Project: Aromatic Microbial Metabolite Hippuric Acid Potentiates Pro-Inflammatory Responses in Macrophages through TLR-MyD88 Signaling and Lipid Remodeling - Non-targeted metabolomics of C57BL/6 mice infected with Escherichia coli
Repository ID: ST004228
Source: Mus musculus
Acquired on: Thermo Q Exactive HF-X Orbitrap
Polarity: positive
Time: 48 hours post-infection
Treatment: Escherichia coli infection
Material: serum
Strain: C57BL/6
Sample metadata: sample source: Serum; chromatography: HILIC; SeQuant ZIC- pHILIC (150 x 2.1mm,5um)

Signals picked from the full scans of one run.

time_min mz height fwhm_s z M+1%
7.92 220.0822 5.8e5 18 - -
7.92 101.0696 5.2e5 11 - -
7.92 194.1132 3.1e5 9 - -
7.94 153.1588 6.6e6 8 1 7
7.94 88.0760 5.3e6 27 - -
7.94 86.0603 2.4e6 30 - -
7.94 134.0815 9.1e5 11 - -
7.94 340.1255 6.3e5 10 - -
7.94 192.0872 3.7e5 12 - -
7.94 107.0858 3.2e5 24 - -
7.96 181.0337 6.9e6 14 1 5
7.96 256.0820 3.8e6 10 1 13
7.96 124.0397 2.6e6 10 - -
7.96 172.0674 1.2e6 9 - -
7.96 274.1112 9.0e5 10 - -
7.96 212.1057 5.2e5 12 - -
7.96 155.0707 3.1e5 58 - -
7.98 159.0517 5.4e6 9 1 4
7.98 149.0269 8.1e5 6 - -
7.98 323.0215 5.5e5 11 - -
7.99 219.0480 1.7e6 14 - -
7.99 144.9825 1.2e6 54 - -
7.99 146.9807 5.4e5 63 - -
7.99 361.1722 3.7e5 11 - -
7.99 116.0458 3.6e5 12 - -
7.99 318.0663 2.9e5 9 - -
8.01 282.1201 2.0e6 14 1 16
8.01 339.0778 7.5e5 14 - -
8.01 400.9992 7.4e5 15 - -
8.03 135.1019 6.0e6 19 - -
8.03 262.1154 6.5e5 7 - -
8.03 104.0798 5.0e5 4 - -
8.03 104.0669 4.3e5 14 - -
8.03 332.1708 2.9e5 11 - -
8.05 212.0897 1.7e6 23 - -
8.05 129.0661 1.2e6 11 - -
8.05 119.0859 3.2e5 7 - -
8.05 183.0869 3.1e5 7 - -
8.05 197.0077 2.9e5 14 - -
8.07 234.0775 5.9e6 45 - -
8.07 195.1232 2.8e6 9 - -
8.07 127.0505 2.5e6 9 - -
8.07 190.1190 2.0e6 11 1 9
8.07 122.0845 1.7e6 5 - -
8.07 204.1234 1.6e6 5 - -
8.07 334.1401 1.3e6 10 1 18
8.07 300.6772 1.0e6 10 2 25
8.07 189.0874 8.2e5 7 - -
8.07 81.0450 6.8e5 10 - -
8.07 392.1215 3.1e5 17 - -
8.07 230.0961 3.0e5 14 - -
8.09 342.2028 6.6e5 17 - -
8.09 246.1454 5.5e5 10 - -
8.09 212.1209 4.9e5 44 - -
8.09 145.0976 4.3e5 9 - -
8.09 158.0816 4.0e5 42 - -
8.09 182.0484 3.8e5 11 - -
8.11 114.0917 6.6e6 25 - -
8.11 418.1574 5.4e6 11 1 15
8.11 248.1133 3.9e6 10 1 11
8.11 104.0729 1.6e6 11 - -
8.11 205.0688 1.1e6 14 - -
8.11 230.1221 5.3e5 43 - -
8.11 104.0628 4.9e5 5 - -
8.11 112.0760 3.8e5 11 - -
8.11 719.2408 3.5e5 11 - -
8.13 212.0904 1.8e6 25 - -
8.13 104.0743 4.6e5 8 - -
8.13 197.0901 3.6e5 8 - -
8.14 365.1746 1.8e6 10 1 17
8.14 286.1401 5.2e5 12 - -
8.14 320.1708 3.6e5 12 - -
8.16 284.1344 9.9e5 10 - -
8.16 160.0972 8.3e5 10 - -
8.16 333.1694 5.2e5 12 - -
8.16 246.1089 3.2e5 35 - -
8.18 229.1188 5.2e6 44 - -
8.18 151.0969 4.0e6 52 - -
8.18 332.0956 2.1e6 11 1 13
8.18 292.1031 1.2e6 10 - -
8.18 215.0945 5.9e5 15 - -
8.18 314.0850 4.6e5 10 - -
8.18 413.1772 4.4e5 9 - -
8.18 118.1229 3.5e5 32 - -
8.20 310.1136 3.6e6 10 1 12
8.20 274.0925 2.4e6 10 1 15
8.20 228.1083 8.4e5 14 - -
8.20 210.0979 6.2e5 11 - -
8.22 198.0977 5.9e6 8 - -
8.22 322.1071 5.1e5 10 - -
8.24 195.1232 2.9e6 74 - -
8.24 176.1285 2.4e6 11 1 8
8.24 208.0643 2.1e6 9 1 5
8.24 233.0636 1.9e6 11 1 7
8.24 132.0658 1.1e6 12 - -
8.24 641.8658 3.4e5 12 2 61
8.24 234.0976 3.1e5 11 - -
8.26 428.2463 3.9e5 17 3 62
8.26 212.1219 3.4e5 22 - -
8.30 168.1234 2.4e6 34 - -
8.30 299.1354 9.1e5 11 1 15
8.30 294.6592 3.0e5 11 - -
8.30 391.9610 2.8e5 18 - -
8.31 176.0922 2.5e6 10 1 9
8.31 156.9911 3.8e5 54 - -
8.35 90.0552 2.2e6 8 - -
8.35 315.1588 2.0e6 53 - -
8.35 64.0161 4.6e5 19 - -
8.35 286.1135 3.4e5 8 - -
8.37 234.0775 6.0e6 14 1 8
8.37 59.0607 3.1e6 32 - -
8.37 282.0995 1.1e6 34 - -
8.37 291.0691 5.4e5 9 - -
8.37 360.0768 4.7e5 18 - -
8.37 527.2082 4.6e5 9 - -
8.37 281.1032 3.0e5 19 - -
8.37 365.0323 2.9e5 17 - -
8.39 241.1299 5.3e6 3 - -
8.39 141.1138 3.3e6 35 - -
8.39 312.1170 2.0e6 9 1 10
8.39 505.2260 1.3e6 9 1 22
8.39 245.1137 1.3e6 25 1 12
8.39 440.1759 1.3e6 8 1 22
8.39 176.9717 6.8e5 52 - -
8.39 385.0041 6.0e5 9 - -
8.39 233.1137 5.7e5 11 - -
8.39 193.9983 4.4e5 47 - -
8.39 483.0533 3.6e5 8 - -
8.39 385.1293 3.2e5 9 - -
8.41 350.1814 2.3e6 10 1 18
8.41 302.0714 2.2e6 11 - -
8.41 227.1031 1.2e6 23 - -
8.41 263.0742 1.0e6 10 1 21
8.41 501.2233 4.5e5 9 - -
8.41 291.1324 4.4e5 8 - -
8.41 281.0304 2.9e5 10 - -
8.43 418.1938 3.9e6 9 1 20
8.43 125.0763 1.4e6 3 - -
8.43 307.0267 1.3e6 8 - -
8.43 391.1022 7.9e5 7 - -
8.43 386.1469 6.6e5 22 - -
8.43 161.0924 6.4e5 11 - -
8.43 301.0750 5.1e5 16 - -
8.43 72.5325 4.7e5 9 - -
8.43 72.5332 4.0e5 9 - -
8.45 114.0917 6.1e6 29 - -
8.45 88.0759 4.6e6 14 - -
8.45 383.1165 1.6e6 8 - -
8.45 134.0815 1.6e6 11 - -
8.45 244.0796 1.3e6 10 - -
8.45 148.0972 1.1e6 9 - -
8.45 74.0966 9.9e5 91 - -
8.45 215.1030 7.1e5 9 - -
8.45 95.0606 6.9e5 17 - -
8.45 252.1445 6.1e5 10 - -
8.45 219.0271 5.8e5 14 - -
8.45 618.1841 4.0e5 18 - -
8.45 220.0643 3.2e5 9 - -
8.47 190.1078 3.3e6 29 - -
8.47 180.0870 1.9e6 27 1 8
8.47 212.0907 1.5e6 24 - -
8.47 212.0898 1.5e6 32 - -
8.47 283.0421 8.5e5 9 - -
8.47 120.0699 6.5e5 12 - -
8.47 597.7864 5.8e5 16 - -
8.47 199.1010 5.7e5 32 - -
8.47 156.0771 3.1e5 17 - -
8.47 173.1653 2.9e5 33 - -
8.48 198.1242 6.5e6 10 1 10
8.48 276.1923 4.5e6 10 1 14
8.48 63.0911 2.6e6 6 - -
8.48 154.1342 1.2e6 9 - -
8.48 383.2042 1.1e6 11 - -
8.48 304.1507 1.1e6 8 - -
8.48 265.0858 5.5e5 9 - -
8.48 398.0339 5.1e5 9 - -
8.48 149.1288 4.8e5 8 - -
8.48 472.2311 4.3e5 8 - -
8.48 452.2177 3.7e5 8 - -
8.50 203.1395 1.7e6 10 1 12
8.50 120.0690 1.6e6 11 - -
8.50 168.0772 1.3e6 9 - -
8.50 185.5901 1.2e6 11 2 31
8.50 300.1293 1.2e6 12 - -
8.50 343.1075 1.1e6 8 1 19
8.50 85.0287 1.0e6 29 - -
8.50 138.5999 6.2e5 10 - -
8.50 145.0499 5.1e5 29 - -
8.50 370.1725 5.0e5 7 - -
8.50 496.1131 4.2e5 4 - -
8.50 250.1112 3.0e5 8 - -
8.52 118.0865 6.3e6 22 - -
8.52 351.1589 5.5e6 11 1 17
8.52 170.0928 1.4e6 11 - -
8.52 242.1272 1.1e6 10 - -
8.52 120.0763 7.8e5 6 - -
8.52 60.2815 7.2e5 10 - -
8.52 60.2820 5.7e5 9 - -
8.52 620.1250 5.6e5 8 - -
8.52 120.0559 5.4e5 3 - -
